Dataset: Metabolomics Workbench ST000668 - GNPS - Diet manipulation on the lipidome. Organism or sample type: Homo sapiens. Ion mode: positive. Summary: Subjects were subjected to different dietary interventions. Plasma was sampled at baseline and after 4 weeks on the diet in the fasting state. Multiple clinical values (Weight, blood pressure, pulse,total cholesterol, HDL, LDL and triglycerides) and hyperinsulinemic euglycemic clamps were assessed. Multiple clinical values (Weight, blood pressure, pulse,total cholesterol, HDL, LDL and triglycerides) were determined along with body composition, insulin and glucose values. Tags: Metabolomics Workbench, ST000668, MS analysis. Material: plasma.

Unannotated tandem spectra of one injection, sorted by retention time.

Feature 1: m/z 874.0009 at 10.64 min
551.5007 51
577.5162 100
850.7806 58

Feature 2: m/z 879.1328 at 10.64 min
551.5002 5
577.5152 45
578.5181 93
579.5202 100
580.5264 6
603.5319 15
604.5347 61
605.5374 75
606.5433 3
850.7797 9
861.7729 6
875.9842 3

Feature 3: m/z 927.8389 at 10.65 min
287.2357 12
339.2871 8
341.3039 9
577.5145 10
603.5318 38
604.5354 11
605.5485 100
606.5513 51
625.5161 33
626.5193 18
627.5311 54
628.5348 26
909.7853 17
910.7890 23

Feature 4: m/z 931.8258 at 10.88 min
601.5172 10
602.5210 10
603.5337 49
604.5375 47
605.5482 3
606.5512 3
629.5482 7
630.5522 8
631.5654 97
632.5691 100
633.5803 12
634.5831 13
913.8168 3
914.8220 10

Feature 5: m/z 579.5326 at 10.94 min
149.0229 51
167.0333 9
191.0692 3
209.0795 3
253.2521 2
279.1594 6
391.2830 12
579.5320 100

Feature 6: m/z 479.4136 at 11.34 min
88.1130 100
89.1151 27
301.1421 5
413.2646 72
449.3329 4
449.3596 3

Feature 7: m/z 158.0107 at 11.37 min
98.9787 19
116.9838 16
121.0299 5
149.0215 100

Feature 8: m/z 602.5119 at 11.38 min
88.1118 9
149.0224 75
167.0360 16
191.0703 6
209.0796 9
237.0639 2
279.0885 5
279.1577 12
391.2855 37
478.3882 100
602.5121 9

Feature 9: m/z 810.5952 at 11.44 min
184.0722 29
369.3499 15
429.3704 6
670.6401 3
786.5956 100
810.5922 53

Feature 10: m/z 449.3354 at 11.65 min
59.0621 31
149.0227 100
167.0323 13
191.0702 6
209.0799 8
279.1579 11
391.2835 41
449.3353 17

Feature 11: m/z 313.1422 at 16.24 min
62.9817 7
91.0552 19
121.0321 3
144.9827 9
149.0227 100
167.0302 3
191.0698 8
205.0847 21
209.0794 11
226.9876 27
296.1927 10
296.2196 2
313.1446 22

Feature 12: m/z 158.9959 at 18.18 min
54.9867 11
56.9674 100
71.9528 55
75.0579 7
98.9768 70
116.9902 14
131.0056 9
134.9946 44
140.0676 4
140.1229 18
150.0233 5
153.0044 9
153.0227 2
